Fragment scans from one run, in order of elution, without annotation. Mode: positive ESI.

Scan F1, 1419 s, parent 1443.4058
<pre>
mass=1408.255;height=100
mass=1407.513;height=57
mass=355.108;height=44
mass=429.175;height=42
mass=503.050;height=32
mass=1406.377;height=22
mass=430.091;height=15
mass=445.083;height=14
mass=504.040;height=14
mass=341.068;height=11
</pre>

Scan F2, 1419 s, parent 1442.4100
<pre>
mass=1407.158;height=100
mass=355.128;height=50
mass=429.102;height=49
mass=503.160;height=35
mass=1406.241;height=23
mass=341.070;height=15
mass=445.195;height=9
mass=371.152;height=7
mass=1405.156;height=6
mass=324.979;height=6
</pre>

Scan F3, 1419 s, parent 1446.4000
<pre>
mass=1411.213;height=100
mass=1410.297;height=41
mass=430.139;height=21
mass=429.109;height=20
mass=355.011;height=18
mass=1409.249;height=14
mass=431.038;height=11
mass=505.176;height=10
mass=504.202;height=10
mass=357.149;height=10
</pre>

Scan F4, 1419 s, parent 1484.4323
<pre>
mass=1394.695;height=100
mass=1189.345;height=88
mass=1323.404;height=70
mass=1263.322;height=28
mass=375.204;height=17
</pre>

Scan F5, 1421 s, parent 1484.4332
<pre>
mass=1053.868;height=100
mass=1356.994;height=96
mass=1395.919;height=77
mass=874.026;height=74
mass=1448.500;height=66
mass=1421.119;height=59
mass=1447.700;height=42
mass=1393.444;height=39
mass=599.491;height=33
mass=1073.610;height=30
</pre>

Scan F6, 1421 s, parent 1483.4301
<pre>
mass=1472.199;height=100
mass=1395.010;height=83
mass=1466.385;height=42
mass=1038.380;height=38
mass=1157.265;height=37
mass=1451.760;height=37
mass=1196.109;height=36
mass=1416.326;height=36
mass=1309.039;height=33
mass=1423.870;height=32
</pre>

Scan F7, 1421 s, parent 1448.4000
<pre>
mass=371.012;height=100
mass=943.901;height=83
mass=480.014;height=82
mass=971.958;height=77
mass=482.864;height=73
mass=147.084;height=72
mass=830.733;height=72
mass=114.880;height=71
mass=96.130;height=71
mass=297.099;height=70
</pre>

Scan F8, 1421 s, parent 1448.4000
<pre>
mass=1448.411;height=100
mass=1413.282;height=4
mass=1412.394;height=2
mass=356.358;height=1
mass=430.084;height=1
mass=432.116;height=1
mass=431.179;height=1
</pre>

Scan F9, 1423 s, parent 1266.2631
<pre>
mass=1216.036;height=100
mass=1232.248;height=96
mass=1128.093;height=36
mass=1160.010;height=31
mass=1144.304;height=29
mass=1251.136;height=25
mass=1224.152;height=24
mass=865.219;height=21
mass=1101.026;height=16
mass=1127.128;height=14
</pre>

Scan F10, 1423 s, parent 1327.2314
<pre>
mass=1221.094;height=100
mass=1293.135;height=68
mass=1203.336;height=39
mass=1277.213;height=32
mass=1205.246;height=31
mass=1100.993;height=18
mass=1178.518;height=16
mass=1240.005;height=16
mass=1268.468;height=16
mass=851.211;height=13
</pre>

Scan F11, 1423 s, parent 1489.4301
<pre>
mass=1473.335;height=100
mass=1472.528;height=48
mass=1350.014;height=43
mass=1401.281;height=43
mass=1266.353;height=35
mass=1267.272;height=35
mass=449.161;height=34
mass=1404.565;height=29
mass=1456.056;height=29
mass=369.278;height=24
</pre>

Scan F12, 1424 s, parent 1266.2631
<pre>
mass=1215.262;height=100
mass=1231.328;height=68
mass=1159.006;height=58
mass=1233.193;height=52
mass=1177.916;height=48
mass=1179.038;height=44
mass=1127.239;height=40
mass=1249.321;height=28
mass=1230.718;height=28
mass=1214.565;height=19
</pre>

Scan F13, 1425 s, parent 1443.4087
<pre>
mass=1410.109;height=100
mass=429.145;height=34
mass=1408.976;height=27
mass=430.115;height=18
mass=1394.261;height=17
mass=357.108;height=17
mass=1393.022;height=17
mass=431.180;height=16
mass=503.156;height=15
mass=504.156;height=14
</pre>

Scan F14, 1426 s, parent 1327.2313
<pre>
mass=1220.051;height=100
mass=1204.134;height=98
mass=1265.744;height=97
mass=1238.884;height=83
mass=1309.420;height=82
mass=1226.293;height=72
mass=1114.125;height=70
mass=1292.453;height=68
mass=1264.301;height=67
mass=1291.683;height=59
</pre>

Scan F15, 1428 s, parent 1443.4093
<pre>
mass=1409.244;height=100
mass=355.051;height=36
mass=1408.163;height=25
mass=503.089;height=25
mass=356.042;height=15
mass=357.119;height=14
mass=1407.066;height=14
mass=429.165;height=12
mass=371.255;height=10
mass=445.181;height=9
</pre>

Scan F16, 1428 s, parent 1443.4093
<pre>
mass=1408.216;height=100
mass=1406.982;height=40
mass=355.180;height=39
mass=430.150;height=23
mass=429.106;height=23
mass=1354.888;height=21
mass=503.153;height=16
mass=577.248;height=16
mass=504.134;height=12
mass=356.155;height=12
</pre>

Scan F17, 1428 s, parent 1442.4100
<pre>
mass=1407.413;height=100
mass=1353.985;height=96
mass=1406.596;height=89
mass=355.149;height=81
mass=429.095;height=72
mass=1355.124;height=41
mass=1266.099;height=39
mass=503.031;height=37
mass=341.126;height=25
mass=1405.394;height=16
</pre>

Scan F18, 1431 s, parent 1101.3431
<pre>
mass=237.080;height=100
mass=897.423;height=43
mass=134.839;height=41
mass=684.264;height=39
mass=418.331;height=39
mass=376.654;height=37
mass=1046.347;height=37
mass=97.893;height=36
mass=142.022;height=34
mass=300.804;height=32
</pre>

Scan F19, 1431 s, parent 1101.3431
<pre>
mass=1054.277;height=100
mass=1053.391;height=18
mass=832.242;height=3
mass=236.944;height=2
mass=1074.926;height=2
mass=237.985;height=2
mass=239.037;height=2
mass=757.225;height=2
mass=1040.173;height=1
</pre>

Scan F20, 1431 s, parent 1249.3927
<pre>
mass=1162.149;height=100
mass=1187.412;height=38
mass=1088.020;height=20
mass=1189.155;height=19
mass=1161.261;height=18
mass=1201.243;height=16
mass=1074.069;height=15
mass=355.392;height=12
mass=1223.942;height=11
mass=1025.811;height=10
</pre>

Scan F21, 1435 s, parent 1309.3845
<pre>
mass=1261.291;height=100
mass=1260.192;height=58
mass=355.053;height=52
mass=429.193;height=47
mass=504.103;height=20
mass=1275.278;height=17
mass=502.972;height=14
mass=431.137;height=13
mass=1245.084;height=11
mass=356.191;height=11
</pre>

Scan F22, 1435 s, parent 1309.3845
<pre>
mass=1260.315;height=100
mass=429.088;height=68
mass=1259.293;height=53
mass=355.085;height=42
mass=356.108;height=32
mass=504.066;height=26
mass=281.176;height=22
mass=1274.325;height=20
mass=430.213;height=18
mass=341.035;height=14
</pre>

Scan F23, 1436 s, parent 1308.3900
<pre>
mass=1259.439;height=100
mass=1258.812;height=81
mass=429.072;height=81
mass=355.071;height=62
mass=503.241;height=40
mass=281.208;height=37
mass=1257.947;height=33
mass=1273.288;height=18
mass=651.075;height=15
mass=1243.245;height=14
</pre>

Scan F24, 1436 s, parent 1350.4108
<pre>
mass=1301.605;height=100
mass=571.292;height=93
mass=1164.933;height=75
mass=1201.817;height=71
mass=1247.307;height=56
mass=1302.721;height=32
mass=502.815;height=22
mass=1304.006;height=21
</pre>

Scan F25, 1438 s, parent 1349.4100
<pre>
mass=1261.417;height=100
mass=1323.538;height=76
mass=1187.115;height=71
mass=1249.735;height=67
mass=1273.722;height=60
mass=1264.547;height=58
mass=1173.338;height=53
mass=1289.610;height=46
mass=407.037;height=42
mass=1099.594;height=33
</pre>

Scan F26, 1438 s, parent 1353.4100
<pre>
mass=1353.427;height=100
mass=1266.122;height=46
mass=1339.658;height=31
mass=1268.516;height=21
mass=1273.053;height=20
mass=1102.841;height=19
mass=1337.119;height=19
mass=1056.885;height=17
mass=1192.049;height=17
mass=1254.223;height=17
</pre>

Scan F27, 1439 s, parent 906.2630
<pre>
mass=355.071;height=100
mass=341.019;height=83
mass=221.085;height=68
mass=359.030;height=53
mass=281.052;height=52
mass=149.045;height=40
mass=225.044;height=33
mass=429.090;height=31
mass=299.063;height=31
mass=285.011;height=25
</pre>

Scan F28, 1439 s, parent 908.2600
<pre>
mass=221.085;height=100
mass=355.071;height=98
mass=341.019;height=87
mass=149.045;height=70
mass=281.052;height=63
mass=357.069;height=55
mass=359.030;height=54
mass=356.072;height=52
mass=225.044;height=47
mass=343.017;height=43
</pre>

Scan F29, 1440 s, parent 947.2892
<pre>
mass=928.906;height=100
mass=872.402;height=97
mass=929.841;height=91
mass=817.587;height=87
mass=819.253;height=78
mass=913.802;height=73
mass=919.870;height=70
mass=888.825;height=66
mass=912.795;height=62
mass=884.796;height=57
</pre>

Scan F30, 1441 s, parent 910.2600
<pre>
mass=357.069;height=100
mass=221.085;height=89
mass=343.017;height=84
mass=149.045;height=73
mass=341.019;height=63
mass=355.072;height=63
mass=356.072;height=57
mass=361.029;height=53
mass=281.052;height=52
mass=342.020;height=45
</pre>

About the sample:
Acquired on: LTQ Velos ETD
Run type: blank
Method: lipidomics LC-MS/MS positive mode
Dataset: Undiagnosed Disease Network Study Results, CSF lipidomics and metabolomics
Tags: metabolomics, lipidomics, rare disease, undiagnosed diseases, cerebrospinal fluid
